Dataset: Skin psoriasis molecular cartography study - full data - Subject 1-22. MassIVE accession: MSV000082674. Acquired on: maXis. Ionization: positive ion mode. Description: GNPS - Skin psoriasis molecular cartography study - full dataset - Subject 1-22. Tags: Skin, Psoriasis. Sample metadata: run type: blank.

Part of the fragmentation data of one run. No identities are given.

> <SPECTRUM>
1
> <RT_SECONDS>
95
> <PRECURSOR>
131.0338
MZ,intensity
131.031,1000
113.987,59
86.095,66

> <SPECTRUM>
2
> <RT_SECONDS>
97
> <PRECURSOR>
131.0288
MZ,intensity
131.031,1000
102.091,84
97.026,81

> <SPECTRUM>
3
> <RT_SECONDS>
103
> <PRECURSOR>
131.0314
MZ,intensity
131.031,1000
99.009,89
91.078,30
75.024,63

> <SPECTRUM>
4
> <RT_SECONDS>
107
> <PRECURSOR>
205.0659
MZ,intensity
205.066,546
186.965,104
177.177,33
175.021,371
160.007,161
157.046,240
155.026,73
117.018,240
105.022,116
99.083,35
99.003,1000
98.974,132

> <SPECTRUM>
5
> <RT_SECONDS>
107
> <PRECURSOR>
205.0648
MZ,intensity
205.067,233
183.008,105
175.021,385
140.027,181
139.072,159
132.009,134
104.909,166
99.004,1000
81.033,183

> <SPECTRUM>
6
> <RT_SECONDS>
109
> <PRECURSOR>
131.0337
MZ,intensity
131.032,1000
113.982,123
113.058,142
112.987,97
86.100,182
76.027,110

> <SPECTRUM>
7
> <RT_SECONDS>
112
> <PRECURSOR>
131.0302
MZ,intensity
131.033,1000
102.092,112

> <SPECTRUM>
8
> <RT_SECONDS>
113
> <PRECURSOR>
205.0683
MZ,intensity
205.068,352
196.028,101
193.989,111
188.077,97
187.031,93
186.993,83
181.051,74
175.021,853
169.128,153
163.979,145
122.054,117
117.014,99
99.005,1000
96.957,101

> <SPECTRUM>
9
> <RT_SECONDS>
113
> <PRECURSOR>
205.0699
MZ,intensity
205.067,182
187.135,79
186.934,62
181.949,56
176.018,54
175.024,260
167.025,157
157.053,74
105.074,59
100.075,67
100.010,73
99.006,1000

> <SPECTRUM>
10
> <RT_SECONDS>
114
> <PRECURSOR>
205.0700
MZ,intensity
205.071,1000
193.985,59
189.090,113
186.073,92
175.022,327
168.976,31
119.943,66
99.003,910
96.996,74
82.038,136

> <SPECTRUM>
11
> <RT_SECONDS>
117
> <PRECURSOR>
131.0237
MZ,intensity
98.973,729
95.047,715
86.096,1000
84.083,658

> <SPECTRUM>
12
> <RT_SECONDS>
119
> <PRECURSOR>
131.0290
MZ,intensity
131.031,1000
114.056,139
99.008,103
84.968,141

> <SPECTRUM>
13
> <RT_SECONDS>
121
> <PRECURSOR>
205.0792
MZ,intensity
188.021,46
181.042,84
175.017,278
173.058,65
157.129,85
157.026,102
117.051,64
115.005,67
99.058,54
99.005,1000
81.030,111

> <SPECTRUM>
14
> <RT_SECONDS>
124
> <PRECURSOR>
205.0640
MZ,intensity
205.065,243
197.216,51
186.045,223
175.020,319
172.082,76
169.127,51
166.086,167
117.013,336
104.063,153
100.072,181
99.034,147
99.006,1000
81.032,167

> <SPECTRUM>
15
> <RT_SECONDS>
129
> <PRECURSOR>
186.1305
MZ,intensity
186.130,830
181.125,362
171.140,211
170.110,214
167.990,151
165.122,164
164.114,280
163.113,1000
155.069,186
153.009,164
149.008,198
132.010,182
127.095,157
98.975,173

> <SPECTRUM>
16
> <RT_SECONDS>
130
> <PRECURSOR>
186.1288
MZ,intensity
186.130,471
182.127,105
181.128,111
167.078,59
165.110,44
164.114,140
163.113,1000
161.090,64
145.105,134
139.034,82
120.985,105
99.084,100

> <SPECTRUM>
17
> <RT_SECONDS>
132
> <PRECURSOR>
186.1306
MZ,intensity
186.130,450
182.118,56
181.124,449
169.135,60
167.139,149
163.113,1000
149.130,55
146.106,62
145.103,121
131.002,82
127.094,65
103.058,61
99.064,80
93.035,64

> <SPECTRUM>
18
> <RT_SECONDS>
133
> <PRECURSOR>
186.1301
MZ,intensity
186.130,1000
182.134,179
181.117,419
181.061,131
165.121,131
165.101,88
164.115,90
163.178,143
163.109,893
145.103,409
127.092,114
107.053,157
100.059,214
99.062,117

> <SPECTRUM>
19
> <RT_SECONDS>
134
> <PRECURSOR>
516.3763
MZ,intensity
516.378,1000
500.337,608
499.352,984
441.294,423
383.255,370
381.260,360
304.146,328
272.071,344
249.171,629
227.126,376
221.058,344
216.144,339
216.126,381
101.084,354

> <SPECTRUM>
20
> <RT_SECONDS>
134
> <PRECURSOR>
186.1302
MZ,intensity
186.131,1000
182.128,68
181.125,477
169.066,92
164.115,359
163.112,844
149.131,65
145.105,232
127.096,184
127.038,77
99.063,62
93.042,63
92.925,61
75.041,71

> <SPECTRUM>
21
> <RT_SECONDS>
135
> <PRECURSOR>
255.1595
MZ,intensity
255.158,1000
237.110,216
236.178,178
232.050,162
221.123,257
208.067,75
196.134,212
195.142,859
169.080,224
159.115,208
135.026,199
127.039,174
97.934,75
85.099,249

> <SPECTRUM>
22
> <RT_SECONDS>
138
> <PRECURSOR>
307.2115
MZ,intensity
307.212,1000
301.737,64
272.178,80
240.119,72
239.109,178
223.119,85
209.125,88
195.093,74
193.119,73
171.012,400
164.148,63
156.018,138
152.999,84
122.017,86

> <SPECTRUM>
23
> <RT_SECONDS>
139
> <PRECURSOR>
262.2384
MZ,intensity
262.236,1000
260.181,37
244.219,50
227.206,42
227.160,33
218.206,36
214.215,132
205.184,37
177.054,33
174.112,33
161.061,33
137.049,46
135.120,41
122.084,33

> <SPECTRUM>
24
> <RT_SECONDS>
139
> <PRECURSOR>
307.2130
MZ,intensity
307.208,1000
305.200,132
289.163,86
271.166,169
239.110,129
223.118,243
223.033,77
205.105,90
171.060,82
171.014,612
157.121,111
153.004,74
121.013,229
117.090,79

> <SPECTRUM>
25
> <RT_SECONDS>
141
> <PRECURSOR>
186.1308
MZ,intensity
186.131,622
182.126,36
181.125,343
164.116,77
163.115,1000
145.104,138
127.096,101
107.052,35

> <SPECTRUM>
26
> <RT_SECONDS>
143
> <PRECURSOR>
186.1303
MZ,intensity
186.131,526
181.127,224
164.118,104
163.114,1000
145.106,81
127.094,73

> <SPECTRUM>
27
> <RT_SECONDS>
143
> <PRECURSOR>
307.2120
MZ,intensity
307.211,1000
305.195,53
291.126,40
289.208,47
251.206,42
239.112,236
224.118,43
223.116,208
205.104,49
172.016,63
171.015,331
153.003,150
137.007,93
121.011,43

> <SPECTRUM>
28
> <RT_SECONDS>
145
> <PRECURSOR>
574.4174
MZ,intensity
574.418,1000
572.406,92
559.396,78
558.391,148
557.386,531
365.258,80
277.196,67
249.167,67
219.157,64
205.142,177
147.101,111
117.090,118
115.074,73
103.076,154

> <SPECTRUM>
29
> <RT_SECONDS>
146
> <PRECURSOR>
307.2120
MZ,intensity
307.211,1000
245.146,26
240.116,29
239.111,123
223.117,225
187.107,21
172.996,26
172.015,35
171.013,471
155.018,27
154.004,30
153.002,99
137.008,80
121.015,31

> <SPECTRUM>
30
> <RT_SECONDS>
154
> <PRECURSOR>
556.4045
MZ,intensity
556.405,1000
542.416,83
541.391,608
539.385,105
445.090,87
291.220,104
233.177,258
175.131,215
173.118,157
159.061,121
129.095,102
117.089,275
115.076,334
97.064,121

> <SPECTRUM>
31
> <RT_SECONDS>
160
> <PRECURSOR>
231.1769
MZ,intensity
231.177,1000
213.178,41
212.210,34
187.113,28
175.103,27
171.097,27
147.083,140
129.079,25
129.054,30
125.128,33
115.059,26
109.070,36
85.103,26
85.012,33

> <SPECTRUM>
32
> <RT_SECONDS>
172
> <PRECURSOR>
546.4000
MZ,intensity
546.396,1000
543.500,161
530.370,435
529.386,237
353.249,208
300.263,223
291.234,269
283.275,232
233.170,337
175.135,426
146.998,193
117.090,663
115.075,633
103.075,384

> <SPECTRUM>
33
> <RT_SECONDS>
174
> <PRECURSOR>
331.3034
MZ,intensity
331.302,1000
329.280,111
313.292,157
308.211,190
307.213,450
251.237,56
240.264,90
239.117,87
223.113,82
188.113,60
171.015,207
153.006,119
147.082,65
95.016,147

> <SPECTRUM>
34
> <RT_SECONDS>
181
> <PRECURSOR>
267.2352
MZ,intensity
251.236,349
249.258,918
249.220,1000
221.219,413
211.115,326
207.174,326
183.178,326
166.172,331
153.165,413
151.146,442
139.153,436
127.147,378
125.095,430
97.098,773

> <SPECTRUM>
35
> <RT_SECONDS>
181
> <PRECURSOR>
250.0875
MZ,intensity
233.155,759
232.084,1000
221.221,500
220.188,536
207.172,357
204.092,661
193.162,304
192.150,491
178.856,161
175.042,509
165.139,438
111.120,562

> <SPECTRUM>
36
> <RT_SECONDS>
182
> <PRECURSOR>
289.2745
MZ,intensity
287.238,400
217.156,132
207.208,216
203.145,523
197.122,236
186.196,177
183.215,145
127.150,129
125.092,181
123.082,223
117.057,190
107.071,1000
97.101,155
89.061,536

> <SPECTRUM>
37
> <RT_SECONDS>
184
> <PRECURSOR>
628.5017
MZ,intensity
628.499,1000
611.461,139
393.304,140
391.304,137
372.105,103
371.104,231
355.068,241
299.058,207
297.282,121
223.061,185
175.131,140
173.008,124
171.013,435
133.083,137

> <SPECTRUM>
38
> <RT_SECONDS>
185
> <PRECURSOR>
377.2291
MZ,intensity
375.363,120
375.290,111
375.220,205
359.235,103
297.092,113
262.171,136
259.151,155
239.057,120
165.073,124
156.138,1000
143.077,103
100.072,132
95.085,134
81.071,224

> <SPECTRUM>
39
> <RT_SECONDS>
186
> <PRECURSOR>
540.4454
MZ,intensity
540.453,1000
525.430,184
524.424,371
523.423,861
373.121,203
372.097,321
371.114,281
357.070,242
356.075,236
355.069,474
281.056,217
266.999,155
226.039,162
223.057,162

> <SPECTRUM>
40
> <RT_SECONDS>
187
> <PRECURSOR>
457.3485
MZ,intensity
457.349,1000
455.324,33
443.320,103
441.310,69
391.310,75
387.249,152
364.361,33
353.362,45
287.026,45
195.137,140
171.015,64
169.087,33
153.001,80
121.012,36

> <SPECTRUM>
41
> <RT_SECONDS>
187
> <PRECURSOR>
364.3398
MZ,intensity
364.337,152
348.311,224
347.314,1000
285.279,71
253.129,92
197.231,74
195.121,49
166.095,60
152.097,103
151.094,685
139.144,52
133.091,117
132.072,58
89.058,266

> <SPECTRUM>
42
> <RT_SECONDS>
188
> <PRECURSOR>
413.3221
MZ,intensity
413.322,1000
397.374,44
379.359,86
372.210,50
357.198,39
355.220,171
352.326,52
352.281,58
299.258,47
247.144,70
219.174,48
199.110,48
109.100,63
97.100,60

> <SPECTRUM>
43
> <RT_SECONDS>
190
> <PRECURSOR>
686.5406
MZ,intensity
686.541,888
645.581,414
644.593,354
643.586,1000
407.297,325
391.308,497
354.288,687
353.280,962
233.176,261
175.131,509
117.089,471
115.075,457
99.084,293
87.043,256

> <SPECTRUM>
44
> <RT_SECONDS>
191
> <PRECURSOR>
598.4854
MZ,intensity
598.489,1000
595.384,220
582.468,321
581.472,414
284.082,224
195.126,369
157.009,220
133.084,597
123.118,310
117.095,231
115.076,410
113.058,228
101.061,317
99.044,272

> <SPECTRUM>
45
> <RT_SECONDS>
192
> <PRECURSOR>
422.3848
MZ,intensity
422.380,118
420.333,118
408.312,161
407.383,97
407.340,139
406.364,296
405.359,1000
271.263,101
195.121,182
165.119,143
157.097,126
147.081,106
133.081,116
125.094,108

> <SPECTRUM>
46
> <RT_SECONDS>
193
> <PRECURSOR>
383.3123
MZ,intensity
383.314,1000
381.298,85
378.343,24
369.293,28
367.187,26
365.347,30
364.347,25
338.344,25
302.225,31
298.105,24
199.160,25
143.069,27
115.076,27
95.084,34

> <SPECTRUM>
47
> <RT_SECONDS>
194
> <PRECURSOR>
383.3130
MZ,intensity
383.310,1000
381.292,193
369.300,44
367.382,69
367.308,59
366.373,116
364.218,71
356.344,61
339.230,40
319.328,54
293.275,59
233.135,74
173.092,101
146.116,49

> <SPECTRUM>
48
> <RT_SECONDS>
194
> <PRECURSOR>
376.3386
MZ,intensity
374.322,208
361.333,312
360.317,250
359.315,581
342.304,256
341.306,1000
341.165,182
315.273,199
282.285,167
268.281,205
267.270,464
265.224,179
137.131,196
105.003,190

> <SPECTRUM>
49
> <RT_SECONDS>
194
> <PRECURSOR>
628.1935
MZ,intensity
445.126,248
391.301,168
372.098,190
371.099,1000
359.026,318
356.069,376
355.069,500
299.059,478
297.085,196
285.008,405
267.001,199
223.066,429
171.013,356
153.006,205

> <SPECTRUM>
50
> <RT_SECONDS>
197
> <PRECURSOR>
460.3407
MZ,intensity
458.346,216
443.311,758
433.286,127
405.236,130
387.271,369
363.250,216
337.272,138
327.154,173
233.182,138
227.048,144
195.143,1000
175.016,150
166.105,167
156.022,144

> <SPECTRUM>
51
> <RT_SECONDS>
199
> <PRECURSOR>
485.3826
MZ,intensity
485.381,1000
483.326,52
482.401,42
478.504,52
401.230,18
395.332,49
371.220,75
302.104,79
300.259,54
293.279,57
287.148,66
168.935,27
85.101,75

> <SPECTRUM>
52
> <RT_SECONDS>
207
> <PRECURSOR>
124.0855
MZ,intensity
124.087,1000
124.040,26
123.097,124

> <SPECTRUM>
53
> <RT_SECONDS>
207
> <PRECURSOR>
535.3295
MZ,intensity
497.278,420
476.303,244
475.296,977
420.232,94
419.231,442
365.179,117
364.172,263
363.170,1000
308.115,149
307.108,819
252.048,169
251.047,751
214.985,77
89.060,72

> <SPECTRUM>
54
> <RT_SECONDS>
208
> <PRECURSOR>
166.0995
MZ,intensity
166.097,1000
148.080,99
125.075,159
124.087,466

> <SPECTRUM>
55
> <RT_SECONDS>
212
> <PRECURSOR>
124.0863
MZ,intensity
124.087,1000
124.051,44
124.036,102
123.965,145
123.092,53

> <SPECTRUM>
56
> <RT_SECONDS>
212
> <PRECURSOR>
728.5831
MZ,intensity
728.584,1000
535.343,158
331.207,131
307.208,143
231.160,189
177.112,179
175.133,277
173.117,437
161.116,275
159.107,204
133.088,166
117.091,491
115.075,536
89.061,236

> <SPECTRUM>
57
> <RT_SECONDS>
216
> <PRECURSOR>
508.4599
MZ,intensity
493.436,208
493.273,329
492.433,699
491.430,1000
427.333,203
416.223,159
233.141,142
225.119,134
184.207,197
175.106,131
141.055,178
133.088,134
128.070,123
117.086,189

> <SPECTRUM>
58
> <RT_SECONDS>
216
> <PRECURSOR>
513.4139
MZ,intensity
513.416,1000
511.470,40
511.398,81
510.560,33
494.288,38
493.467,36
475.400,64
457.358,35
455.208,40
438.224,31
418.419,43
363.166,79
307.109,125
270.226,53

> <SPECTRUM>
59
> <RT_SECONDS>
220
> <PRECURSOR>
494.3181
MZ,intensity
478.391,122
478.303,211
477.291,980
476.410,166
475.397,399
421.225,441
366.167,109
365.167,460
363.171,194
309.104,357
253.044,1000
251.047,137
171.012,103
153.002,103

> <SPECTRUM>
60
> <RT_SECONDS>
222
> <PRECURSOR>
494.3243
MZ,intensity
478.298,339
477.401,126
477.293,1000
476.401,176
475.400,444
475.300,215
422.231,161
421.232,500
366.178,237
365.168,625
310.111,143
309.104,696
307.105,156
253.041,712

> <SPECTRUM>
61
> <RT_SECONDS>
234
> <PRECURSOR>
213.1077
MZ,intensity
213.110,1000
195.118,40
185.148,75

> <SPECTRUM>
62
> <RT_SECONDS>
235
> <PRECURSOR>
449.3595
MZ,intensity
449.362,1000
447.389,91
447.346,308
447.287,86
447.217,97
415.392,111
407.345,116
280.236,129
167.034,277
149.022,512
142.170,206
141.163,127
135.077,123
123.112,95

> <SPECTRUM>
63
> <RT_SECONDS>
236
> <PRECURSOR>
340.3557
MZ,intensity
340.352,1000
338.206,57
325.319,160
242.247,74
111.000,190
102.088,145
82.069,126

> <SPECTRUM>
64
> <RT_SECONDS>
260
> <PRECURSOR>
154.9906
MZ,intensity
152.997,88
149.986,322
145.985,127
143.973,138
138.983,88
137.963,112
133.017,114
131.974,1000
130.990,174
116.997,73
113.965,304
112.074,226
97.961,171
95.049,127

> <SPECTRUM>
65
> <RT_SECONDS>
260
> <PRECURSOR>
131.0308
MZ,intensity
131.030,474
121.969,129
121.093,35
119.977,33
116.977,81
115.967,83
113.963,1000
108.956,164
108.914,62
97.028,97
90.899,109
89.962,136
89.902,43

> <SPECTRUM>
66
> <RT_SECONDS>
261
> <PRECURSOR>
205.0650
MZ,intensity
205.067,259
194.990,117
193.977,117
175.971,109
175.019,320
157.046,117
149.016,43
145.951,130
131.981,176
99.004,1000

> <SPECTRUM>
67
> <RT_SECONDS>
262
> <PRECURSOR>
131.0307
MZ,intensity
131.032,1000
122.075,113
113.964,132

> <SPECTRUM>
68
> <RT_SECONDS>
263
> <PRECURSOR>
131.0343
MZ,intensity
118.977,239
113.963,1000
90.905,148
89.965,204
88.905,145
85.037,120

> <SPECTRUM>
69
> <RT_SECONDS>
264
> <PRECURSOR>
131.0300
MZ,intensity
131.031,1000
116.006,210
115.964,161
113.963,175

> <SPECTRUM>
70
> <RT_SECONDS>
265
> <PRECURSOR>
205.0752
MZ,intensity
193.985,200
188.092,249
186.952,187
175.985,422
175.018,311
171.083,333
169.087,200
165.110,187
164.969,196
131.075,307
114.962,196
112.072,244
99.005,1000
75.042,249

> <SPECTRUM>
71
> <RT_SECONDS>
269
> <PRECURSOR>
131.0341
MZ,intensity
131.032,1000
113.985,265
113.963,592
103.093,332
90.944,194
89.941,227
85.067,289

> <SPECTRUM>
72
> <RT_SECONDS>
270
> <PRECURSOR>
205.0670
MZ,intensity
205.069,441
186.997,306
182.987,162
179.941,144
175.021,587
163.979,191
163.151,169
149.020,119
122.057,119
114.008,172
109.057,150
104.982,125
103.052,131
99.005,1000

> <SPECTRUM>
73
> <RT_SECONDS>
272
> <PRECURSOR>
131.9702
MZ,intensity
131.974,972
122.018,173
115.962,136
115.074,213
113.963,1000
113.059,198
104.006,86
100.076,185
86.097,182

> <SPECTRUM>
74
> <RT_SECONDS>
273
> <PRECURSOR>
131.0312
MZ,intensity
131.030,1000
126.924,145
124.968,182
113.965,162
113.058,201
110.953,205
107.968,46
104.010,185
90.901,248
89.938,188
86.091,201

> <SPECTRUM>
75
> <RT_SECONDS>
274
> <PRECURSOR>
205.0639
MZ,intensity
193.986,73
193.045,87
187.999,148
185.993,91
181.950,114
177.019,93
175.975,148
175.094,68
175.008,73
162.967,150
150.966,134
131.989,98
131.972,82
99.006,1000

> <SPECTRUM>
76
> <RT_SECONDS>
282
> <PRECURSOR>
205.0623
MZ,intensity
194.982,248
193.989,230
187.129,248
187.058,226
181.952,305
176.019,230
175.017,571
147.979,243
130.997,208
123.120,332
115.066,226
99.006,1000
94.076,239
81.029,252

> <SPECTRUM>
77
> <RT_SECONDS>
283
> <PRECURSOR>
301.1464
MZ,intensity
276.953,892
258.250,602
257.242,711
251.123,627
242.120,832
239.230,651
237.141,579
219.055,602
195.011,1000
177.013,771
173.075,566
163.034,795
161.008,952
111.080,639

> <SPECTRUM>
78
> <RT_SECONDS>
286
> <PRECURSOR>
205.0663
MZ,intensity
194.006,105
193.985,132
188.105,69
187.146,84
175.979,72
175.019,147
163.109,72
122.058,90
121.013,101
118.995,76
115.075,116
106.992,112
99.005,1000
81.029,87

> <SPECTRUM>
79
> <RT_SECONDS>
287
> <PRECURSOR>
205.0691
MZ,intensity
205.066,1000
189.126,222
187.109,149
181.950,212
176.026,201
175.979,260
175.178,49
175.016,135
165.958,264
149.027,260
140.981,201
131.978,181
108.959,198
99.003,694

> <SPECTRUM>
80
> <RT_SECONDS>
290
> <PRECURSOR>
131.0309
MZ,intensity
131.030,1000
116.074,140
113.960,198
112.080,226
99.000,133
90.947,177
88.969,117

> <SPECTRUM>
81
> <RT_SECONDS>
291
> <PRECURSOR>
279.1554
MZ,intensity
277.115,46
239.161,45
237.140,51
206.096,55
205.084,277
175.122,51
174.991,56
173.041,90
162.008,77
151.112,54
150.029,70
149.024,1000
129.050,57
101.064,63

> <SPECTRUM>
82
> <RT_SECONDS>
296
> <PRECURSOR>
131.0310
MZ,intensity
131.032,1000
122.026,406
113.989,251
113.052,242
112.079,300
107.977,367
90.948,208

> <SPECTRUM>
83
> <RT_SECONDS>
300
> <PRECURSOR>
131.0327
MZ,intensity
131.034,1000
112.996,171
108.960,137
99.007,177
88.019,199

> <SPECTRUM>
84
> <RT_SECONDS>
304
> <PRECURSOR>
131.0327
MZ,intensity
131.032,1000
112.957,158
112.074,180
85.065,119

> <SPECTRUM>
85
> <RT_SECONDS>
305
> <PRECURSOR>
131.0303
MZ,intensity
131.034,1000
112.039,201
99.000,95

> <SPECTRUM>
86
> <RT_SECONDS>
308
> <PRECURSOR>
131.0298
MZ,intensity
131.029,1000
113.964,154
112.990,57

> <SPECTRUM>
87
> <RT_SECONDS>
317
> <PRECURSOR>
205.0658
MZ,intensity
205.066,770
194.998,138
188.128,85
187.096,108
186.998,98
175.979,135
175.021,450
130.089,193
101.021,87
99.004,1000

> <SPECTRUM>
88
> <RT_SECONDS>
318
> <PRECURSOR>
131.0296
MZ,intensity
131.031,1000
113.061,71
112.081,31
87.113,31
86.094,151

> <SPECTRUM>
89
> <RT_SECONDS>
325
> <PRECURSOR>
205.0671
MZ,intensity
205.071,1000
187.988,122
181.948,102
175.976,146
175.021,360
171.103,129
164.071,75
161.030,131
157.105,158
149.020,34
118.943,146
99.039,148
99.006,927
89.962,134

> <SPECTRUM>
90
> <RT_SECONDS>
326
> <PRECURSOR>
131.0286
MZ,intensity
113.961,603
112.994,782
103.027,795
86.096,833
85.049,1000
84.080,923

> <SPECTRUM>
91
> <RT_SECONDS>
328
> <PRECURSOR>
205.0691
MZ,intensity
205.068,327
189.106,115
187.141,157
186.957,126
176.021,162
175.022,583
159.118,112
158.004,172
157.050,157
149.060,169
115.078,134
110.108,150
100.006,105
99.005,1000
